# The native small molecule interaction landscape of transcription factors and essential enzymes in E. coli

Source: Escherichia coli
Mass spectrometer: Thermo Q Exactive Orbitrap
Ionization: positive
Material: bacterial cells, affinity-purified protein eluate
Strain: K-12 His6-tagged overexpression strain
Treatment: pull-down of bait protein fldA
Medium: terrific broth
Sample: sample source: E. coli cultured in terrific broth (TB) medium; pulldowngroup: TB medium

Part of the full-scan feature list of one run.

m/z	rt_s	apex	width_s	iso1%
265.362	29	1.3e5	12	-
265.130	40	1.2e5	40	-
265.359	44	1.1e5	28	-
265.138	48	7.9e4	8	-
297.212	49	7.8e4	13	-
317.219	54	1.2e7	7	14
200.104	54	2.8e6	7	-
317.210	54	1.7e6	5	-
180.101	54	1.6e5	5	-
239.224	57	1.1e9	6	13
118.122	57	6.9e8	17	7
301.224	57	5.6e7	7	13
219.242	57	4.8e7	5	13
255.219	57	1.3e7	5	15
240.221	57	8.6e6	5	-
119.120	57	2.7e6	10	-
242.218	57	2.3e6	6	17
1336.339	57	8.5e5	6	-
315.230	57	7.6e5	6	-
319.258	57	5.8e5	6	-
302.219	57	4.0e5	6	-
850.070	57	3.2e5	6	-
293.243	57	3.0e5	6	-
285.171	57	2.7e5	8	-
353.207	57	2.0e5	8	-
235.237	58	3.8e8	18	13
558.231	58	6.2e6	5	26
222.086	58	3.2e6	6	-
277.201	58	2.3e6	4	-
238.081	58	1.4e6	7	-
479.092	58	1.3e6	5	-
574.226	58	8.9e5	4	-
160.086	58	8.5e5	6	-
263.109	58	8.1e5	8	-
556.215	58	8.0e5	5	-
320.062	58	5.0e5	5	-
141.102	58	4.3e5	6	-
162.083	58	3.2e5	8	-
132.138	58	1.2e5	12	-
164.930	59	1.7e7	5	-
279.263	59	1.2e7	11	14
142.948	59	6.8e6	4	-
284.888	59	2.2e6	4	-
580.213	59	2.1e6	5	-
282.044	59	1.8e6	4	-
306.870	59	1.6e6	4	-
501.074	59	1.4e6	4	-
319.135	59	1.2e6	6	-
257.098	59	1.1e6	5	-
304.026	59	9.8e5	5	-
297.212	59	3.3e5	5	-
493.166	59	2.2e5	8	-
140.104	60	1.6e7	15	7
186.911	60	1.0e7	6	-
226.904	60	9.9e6	6	-
266.896	60	6.1e6	7	-
236.235	60	2.2e6	24	-
292.875	60	2.0e6	5	-
204.922	60	1.5e6	6	-
245.099	60	1.4e6	7	-
344.019	60	1.2e6	5	-
376.857	60	1.2e6	6	-
328.852	60	1.0e6	6	-
270.893	60	9.3e5	4	-
322.037	60	7.7e5	5	-
294.873	60	7.6e5	4	-
247.114	60	7.0e5	7	-
311.067	60	6.0e5	8	-
200.125	60	5.9e5	7	-
523.056	60	5.5e5	5	-
203.088	60	5.5e5	9	-
354.876	60	5.3e5	6	-
291.140	60	5.3e5	8	-
205.103	60	4.5e5	8	-
577.955	60	4.2e5	5	-
228.901	60	3.5e5	5	-
584.840	60	3.4e5	9	-
341.117	60	3.3e5	6	-
251.910	60	3.1e5	4	-
334.865	60	3.0e5	8	-
599.936	60	2.9e5	6	-
254.898	60	2.7e5	5	-
515.955	60	2.4e5	6	-
225.070	60	2.0e5	6	-
407.188	60	2.0e5	5	-
159.062	60	1.8e5	7	-
155.154	60	1.4e5	8	-
286.060	61	5.0e6	28	12
180.096	61	3.7e6	45	8
332.868	61	3.3e6	7	-
246.068	61	2.3e6	38	9
398.839	61	2.1e6	7	-
460.840	61	1.4e6	7	-
482.822	61	1.2e6	7	-
173.078	61	1.1e6	9	-
438.858	61	9.3e5	6	-
414.032	61	7.9e5	21	-
457.996	61	6.7e5	23	-
522.840	61	6.4e5	6	-
588.786	61	5.7e5	13	-
438.832	61	5.7e5	12	-
500.858	61	5.7e5	5	-
650.786	61	5.1e5	11	-
628.804	61	4.7e5	13	-
690.804	61	4.4e5	15	-
504.803	61	4.3e5	13	-
310.886	61	4.0e5	5	-
606.822	61	3.8e5	12	-
416.876	61	3.7e5	5	-
566.804	61	3.5e5	7	-
289.125	61	3.4e5	7	-
525.984	61	3.2e5	12	-
215.089	61	3.1e5	7	-
416.850	61	3.0e5	7	-
544.796	61	3.0e5	9	-
181.131	61	2.7e5	14	-
858.767	61	2.4e5	7	-
942.751	61	2.4e5	5	-
712.785	61	2.1e5	12	-
129.052	61	2.0e5	13	-
400.837	61	1.9e5	8	-
562.858	61	1.6e5	15	-
1110.713	61	1.5e5	16	-
650.760	61	1.4e5	13	-
319.191	61	1.3e5	9	-
392.024	63	2.1e6	20	11
436.014	63	2.0e6	18	10
352.032	63	1.5e6	23	15
370.043	63	1.4e6	18	-
476.007	63	9.1e5	19	-
498.014	63	8.2e5	18	-
217.104	63	7.3e5	9	-
544.822	63	6.6e5	7	-
519.997	63	5.4e5	18	-
259.115	63	5.4e5	8	-
522.814	63	5.2e5	16	-
581.997	63	5.0e5	20	-
195.060	63	3.6e5	8	-
287.051	63	3.1e5	8	-
266.943	63	2.8e5	6	-
354.048	63	2.6e5	16	-
716.731	63	2.3e5	13	-
227.088	63	2.2e5	9	-
437.234	63	2.2e5	7	-
917.925	63	1.8e5	14	-
778.731	63	1.8e5	13	-
330.050	63	1.7e5	19	-
248.084	63	1.6e5	14	-
433.020	63	1.6e5	15	-
345.151	63	1.5e5	9	-
416.897	63	1.4e5	6	-
560.015	63	1.3e5	20	-
563.960	64	1.4e6	18	14
603.952	64	9.5e5	16	16
261.130	64	7.8e5	9	-
326.053	64	7.1e5	26	-
301.125	64	6.7e5	9	-
171.062	64	6.0e5	9	-
422.884	64	4.6e5	9	-
445.872	64	4.5e5	9	-
303.140	64	4.4e5	7	-
305.156	64	4.3e5	8	-
687.960	64	4.3e5	16	-
299.916	64	4.2e5	9	-
643.996	64	3.6e5	15	-
349.182	64	3.4e5	6	-
492.850	64	3.3e5	10	-
335.167	64	3.3e5	6	-
347.166	64	2.9e5	6	-
314.055	64	2.8e5	9	-
511.844	64	2.8e5	8	-
307.114	64	2.7e5	7	-
815.906	64	2.7e5	12	-
460.012	64	2.5e5	7	-
329.096	64	2.2e5	6	-
1026.732	64	2.2e5	8	-
1085.887	64	2.2e5	14	-
731.925	64	2.1e5	15	-
448.886	64	2.0e5	9	-
880.749	64	1.9e5	12	-
457.024	64	1.9e5	8	-
756.750	64	1.8e5	15	-
727.980	64	1.8e5	13	-
709.916	64	1.6e5	12	-
379.901	64	1.5e5	11	-
351.043	64	1.1e5	6	-
124.109	65	5.0e6	31	-
302.904	65	3.1e6	12	-
342.897	65	1.8e6	11	-
497.989	65	1.7e6	16	13
236.933	65	1.2e6	13	-
541.978	65	9.8e5	16	-
514.832	65	9.3e5	10	-
339.908	65	7.9e5	11	-
669.924	65	6.3e5	12	-
554.825	65	5.6e5	8	-
250.948	65	5.2e5	9	-
620.797	65	4.7e5	9	-
625.960	65	4.4e5	19	-
405.880	65	4.2e5	8	-
